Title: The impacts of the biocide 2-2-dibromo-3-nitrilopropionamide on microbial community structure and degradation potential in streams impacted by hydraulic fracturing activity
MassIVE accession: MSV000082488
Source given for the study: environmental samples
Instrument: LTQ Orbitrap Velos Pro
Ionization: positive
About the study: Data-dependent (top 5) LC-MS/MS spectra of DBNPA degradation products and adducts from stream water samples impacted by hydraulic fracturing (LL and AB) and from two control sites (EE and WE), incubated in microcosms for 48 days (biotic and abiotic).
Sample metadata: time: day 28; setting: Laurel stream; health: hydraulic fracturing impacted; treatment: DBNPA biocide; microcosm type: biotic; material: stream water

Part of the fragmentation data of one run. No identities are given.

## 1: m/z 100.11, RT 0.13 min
STRONG (>30%): 72.0682
MEDIUM (10-30%): 72.0807
WEAK (<10%): 51.9779, 52.0588, 68.0746, 68.9811, 73.9289

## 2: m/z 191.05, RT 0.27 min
STRONG (>30%): 129.9586, 144.9822, 145.9899
MEDIUM (10-30%): 116.9872, 119.0028, 146.9978, 175.0489, 175.9640
WEAK (<10%): 98.9765, 100.9922, 120.0238, 145.0270, 147.9691, 162.9566, 162.9926, 164.0007

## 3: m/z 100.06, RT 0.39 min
STRONG (>30%): 72.0681
MEDIUM (10-30%): 72.0807
WEAK (<10%): 55.9588, 65.8811, 80.0534, 81.0319, 91.9060

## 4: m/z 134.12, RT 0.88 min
STRONG (>30%): 72.0808, 116.1070, 120.0238
WEAK (<10%): 55.9887, 65.9986, 69.0056, 69.0857, 72.9609, 80.0263, 85.9652, 109.0525, 114.0849, 116.9514, 126.1570

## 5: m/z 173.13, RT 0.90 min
STRONG (>30%): 120.0236, 155.0704
MEDIUM (10-30%): 111.0440, 131.9507, 155.1180
WEAK (<10%): 51.0470, 52.0338, 57.9558, 65.0366, 74.9963, 85.0996, 96.0755, 96.9206, 114.0914, 119.1378, 136.0057, 153.9315, 156.1018

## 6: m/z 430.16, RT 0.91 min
STRONG (>30%): 318.9223, 320.9192, 342.0177, 385.1029
MEDIUM (10-30%): 120.0237, 208.9534, 360.0285, 413.0767
WEAK (<10%): 109.1047, 117.9015, 134.0491, 136.0055, 140.9059, 203.0166, 210.9506, 260.8919, 276.7795, 283.1631, 314.0392, 319.9262, 341.0178, 359.0277, 368.0760, 384.7662, 393.9744, 395.8508

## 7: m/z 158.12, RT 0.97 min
STRONG (>30%): 114.0914, 140.1071
MEDIUM (10-30%): 96.9610, 113.0598
WEAK (<10%): 106.9920, 114.9718, 116.9765, 120.0236, 136.0056, 141.1390

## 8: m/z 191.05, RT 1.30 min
STRONG (>30%): 116.9872, 129.9586, 144.9821, 145.9900
MEDIUM (10-30%): 98.9765, 119.0029, 120.0236, 146.9978, 162.9928, 175.0489, 175.9642
WEAK (<10%): 100.9924, 126.9714, 145.0265, 162.9563, 163.0378, 163.0498, 164.0007, 173.0966

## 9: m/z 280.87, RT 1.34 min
STRONG (>30%): 120.0237, 252.8794, 265.0198
MEDIUM (10-30%): 253.8642, 262.9664
WEAK (<10%): 81.0828, 85.9426, 96.9695, 99.0753, 121.0357, 123.0375, 136.0055, 141.8817, 181.1587

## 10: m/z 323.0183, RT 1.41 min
STRONG (>30%): 304.0242, 305.0276
MEDIUM (10-30%): 251.0339, 295.0239, 323.0187
WEAK (<10%): 120.0238, 296.0267, 306.0763

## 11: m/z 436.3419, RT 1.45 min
STRONG (>30%): 391.2845
MEDIUM (10-30%): 120.0237, 324.9128, 336.2282, 337.2317, 337.9730, 375.8376, 418.3261
WEAK (<10%): 133.0517, 186.8593, 226.1911, 291.3655, 298.0972, 302.2335, 313.7926, 347.8414, 348.3705, 348.8295, 353.3481, 374.8912, 389.8517, 391.2043, 392.8397, 401.2052, 401.4843

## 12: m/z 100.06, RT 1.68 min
STRONG (>30%): 72.0682
MEDIUM (10-30%): 72.0808
WEAK (<10%): 61.0883, 75.0519

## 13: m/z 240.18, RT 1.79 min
STRONG (>30%): 120.0237, 195.1229, 222.9931, 223.9771
MEDIUM (10-30%): 144.0347, 221.9615
WEAK (<10%): 56.0243, 72.0550, 98.9468, 136.0059, 170.9832, 171.1033, 179.1556, 217.0520, 217.0577, 221.9959, 222.9458, 224.8176

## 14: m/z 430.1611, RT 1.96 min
STRONG (>30%): 120.0236, 318.9222, 320.9193, 342.0178, 385.1031, 413.0767
MEDIUM (10-30%): 208.9532, 319.9256, 341.0187, 360.0285
WEAK (<10%): 117.9947, 125.0006, 210.9504, 212.1313, 232.0653, 249.8177, 279.0239, 295.3487, 312.9555, 348.4217, 349.4107, 359.0295, 361.7266, 368.0764, 379.1778, 403.3558, 412.0500, 416.9265

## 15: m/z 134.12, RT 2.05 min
STRONG (>30%): 72.0808, 116.1071
MEDIUM (10-30%): 106.0079, 120.0237
WEAK (<10%): 56.8945, 58.0376, 63.0352, 66.9813, 72.9610, 81.9536, 81.9711, 87.0100, 96.0030, 106.8628, 115.8427, 115.9392, 127.0274

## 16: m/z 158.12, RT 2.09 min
STRONG (>30%): 114.0914, 140.1071
MEDIUM (10-30%): 96.9610, 106.9920, 113.0598, 120.0236
WEAK (<10%): 112.1122, 114.9716, 116.9763, 128.9509, 136.0055, 141.1389

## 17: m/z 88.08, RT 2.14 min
STRONG (>30%): 70.0651
MEDIUM (10-30%): 71.0491

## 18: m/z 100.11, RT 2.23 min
STRONG (>30%): 72.0682
MEDIUM (10-30%): 72.0808
WEAK (<10%): 54.9274, 88.0503

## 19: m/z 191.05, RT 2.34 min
STRONG (>30%): 116.9872, 129.9587, 144.9822, 145.9900
MEDIUM (10-30%): 119.0028, 120.0237, 146.9980, 162.9927, 175.0491, 175.9641
WEAK (<10%): 98.9766, 100.9924, 136.0057, 162.9565, 164.0003

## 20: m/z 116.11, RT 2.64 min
STRONG (>30%): 98.0964
WEAK (<10%): 64.9843, 66.9205, 66.9463, 66.9477, 96.8763, 96.8910, 98.9403, 101.0407

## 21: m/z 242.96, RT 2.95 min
STRONG (>30%): 120.0237, 199.8528, 215.0817
MEDIUM (10-30%): 108.0444, 196.9297, 215.9829, 225.1027
WEAK (<10%): 58.0645, 87.9755, 88.1217, 95.0586, 100.8712, 105.9349, 136.1134, 143.1470, 168.1921, 184.0177, 184.2123, 198.0793, 202.9744, 211.0895, 214.9990, 224.8759

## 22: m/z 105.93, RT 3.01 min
STRONG (>30%): 87.9445
WEAK (<10%): 52.9371, 65.9295, 68.9625, 73.9449, 80.9271, 88.0756

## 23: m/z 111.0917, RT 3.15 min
STRONG (>30%): 58.9227, 64.8968, 68.9659, 73.0966, 75.9098, 83.0490, 93.0698, 105.9346

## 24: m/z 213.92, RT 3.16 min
STRONG (>30%): 195.9121, 213.9228
MEDIUM (10-30%): 158.0271
WEAK (<10%): 120.0236, 141.0005, 197.0949

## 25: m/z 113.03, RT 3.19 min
STRONG (>30%): 95.0491, 95.0856
MEDIUM (10-30%): 57.0210, 58.9428, 72.9370, 105.9348
WEAK (<10%): 50.9672, 69.0057, 88.9647, 92.9491

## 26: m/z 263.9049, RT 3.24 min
STRONG (>30%): 120.0236, 203.8566, 245.8947, 263.9052
MEDIUM (10-30%): 245.9374
WEAK (<10%): 105.9348, 119.9504, 196.9201, 204.0862, 217.8599, 219.9452, 220.0036, 235.8704, 236.8334, 240.8849, 245.9971, 246.0666, 252.0429, 252.8695, 254.8443, 261.8744

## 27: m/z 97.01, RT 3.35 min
STRONG (>30%): 78.9970
MEDIUM (10-30%): 97.0076
WEAK (<10%): 60.9864

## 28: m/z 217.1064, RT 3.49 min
STRONG (>30%): 155.0703, 173.0808, 199.0965
WEAK (<10%): 111.0440, 111.0804

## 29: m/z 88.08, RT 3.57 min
STRONG (>30%): 70.0651
MEDIUM (10-30%): 71.0492

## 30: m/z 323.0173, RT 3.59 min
STRONG (>30%): 251.0339, 295.0237, 304.0241, 323.0186
MEDIUM (10-30%): 305.0275
WEAK (<10%): 223.0389, 296.0270

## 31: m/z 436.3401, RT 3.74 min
STRONG (>30%): 391.2838
MEDIUM (10-30%): 336.2269, 337.2310
WEAK (<10%): 120.0235, 171.1527, 178.9062, 205.1568, 226.1906, 289.8098, 297.0595, 324.9126, 372.3631, 389.8656, 418.3244

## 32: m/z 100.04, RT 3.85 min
STRONG (>30%): 72.0681
WEAK (<10%): 54.4107, 57.2377, 59.1682, 62.5331, 63.8321, 67.2482, 70.2846, 72.2466, 92.1346, 93.6831, 94.6040, 96.2382

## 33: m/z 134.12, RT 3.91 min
STRONG (>30%): 106.0079, 116.1070
MEDIUM (10-30%): 72.0807, 120.0236
WEAK (<10%): 90.0493, 116.0287

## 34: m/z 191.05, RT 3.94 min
STRONG (>30%): 129.9586, 144.9821, 145.9899
MEDIUM (10-30%): 116.9872
WEAK (<10%): 98.9763, 119.0029, 120.0235, 136.0057, 146.9979, 162.9926, 164.0007, 175.0489, 175.9643

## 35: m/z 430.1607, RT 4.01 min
STRONG (>30%): 318.9223, 320.9193, 342.0181, 385.1031, 413.0770
MEDIUM (10-30%): 120.0238, 208.9530, 210.9505, 319.9259, 341.0182, 360.0284
WEAK (<10%): 289.1143, 359.0280, 368.0760, 413.1062, 420.7882

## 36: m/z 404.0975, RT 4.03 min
STRONG (>30%): 120.0237
MEDIUM (10-30%): 359.0599, 386.0859
WEAK (<10%): 121.0610, 157.1921, 165.1606, 241.8894, 257.9774, 290.2677, 299.7657, 377.2555, 387.3646

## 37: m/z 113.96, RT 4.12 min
STRONG (>30%): 57.9517, 58.0645, 72.0807
MEDIUM (10-30%): 56.9092, 66.0402, 75.8952

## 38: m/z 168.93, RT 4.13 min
STRONG (>30%): 120.0237
WEAK (<10%): 67.0377, 67.9788, 78.9774, 85.1181, 96.9675, 102.9391, 110.1336, 119.1182, 123.0808, 125.9737, 137.1116, 138.0318, 138.9183, 140.9529, 148.8784, 150.9140, 151.0607

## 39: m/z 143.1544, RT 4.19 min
STRONG (>30%): 120.0237
MEDIUM (10-30%): 97.1012
WEAK (<10%): 50.0680, 61.9538, 70.9587, 71.9184, 82.9569, 88.9107, 98.9693, 111.1130, 113.0493, 120.0608, 121.9563, 124.9570, 125.0962

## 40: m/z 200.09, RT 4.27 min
STRONG (>30%): 108.0444, 120.0237
MEDIUM (10-30%): 171.0919, 172.0995
WEAK (<10%): 94.0649, 184.0756

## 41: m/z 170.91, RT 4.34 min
STRONG (>30%): 120.0237
MEDIUM (10-30%): 152.9039
WEAK (<10%): 62.0624, 75.0499, 76.0249, 79.9638, 89.1037, 92.1268, 108.1349, 128.9831, 147.9699, 153.0911

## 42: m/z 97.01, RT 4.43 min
STRONG (>30%): 78.9970
MEDIUM (10-30%): 97.0077
WEAK (<10%): 87.9347, 90.9766

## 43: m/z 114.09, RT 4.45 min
STRONG (>30%): 59.9645, 72.0808, 73.9487, 76.9254, 76.9272, 78.0790, 84.9866, 87.0458, 87.0556

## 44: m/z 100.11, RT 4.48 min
STRONG (>30%): 72.0681
MEDIUM (10-30%): 72.0808
WEAK (<10%): 64.0620, 71.9956, 72.9820, 87.8675, 88.9488

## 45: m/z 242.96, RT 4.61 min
STRONG (>30%): 196.9535
MEDIUM (10-30%): 120.0237, 181.9300, 197.9615, 214.9646, 215.0818, 227.9356
WEAK (<10%): 70.9561, 82.9604, 100.1208, 117.8632, 119.9741, 135.9952, 136.0057, 198.9689, 224.0765, 224.9925, 225.9775

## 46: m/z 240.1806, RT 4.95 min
STRONG (>30%): 195.1227, 222.9929, 223.9772
WEAK (<10%): 56.9607, 106.0058, 136.0035, 143.0696, 145.8731, 148.0385, 148.0416, 160.1996, 162.9180, 209.7985, 219.1629

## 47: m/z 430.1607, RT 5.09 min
STRONG (>30%): 385.1031
MEDIUM (10-30%): 320.9192, 342.0175, 368.0757, 413.0767
WEAK (<10%): 208.9535, 318.9224, 350.9755, 360.0291

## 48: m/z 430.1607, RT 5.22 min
STRONG (>30%): 386.0872
MEDIUM (10-30%): 320.9193, 413.0766
WEAK (<10%): 318.9218

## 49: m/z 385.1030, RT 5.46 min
STRONG (>30%): 368.0765
MEDIUM (10-30%): 350.0659, 369.0799

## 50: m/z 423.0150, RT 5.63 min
STRONG (>30%): 171.0492, 173.0472, 394.7950
MEDIUM (10-30%): 377.7919, 404.8484
WEAK (<10%): 106.8986, 130.1516, 130.1540, 150.0056, 284.6844, 298.0320, 313.1270, 319.2203, 330.1126, 395.7974, 420.7659

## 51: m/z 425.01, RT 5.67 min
STRONG (>30%): 171.0493, 173.0471, 406.8360
MEDIUM (10-30%): 298.0314, 344.9372
WEAK (<10%): 106.0273, 107.8772, 116.0307, 158.0222, 292.2525, 305.2342, 308.8831, 393.6800, 398.8216
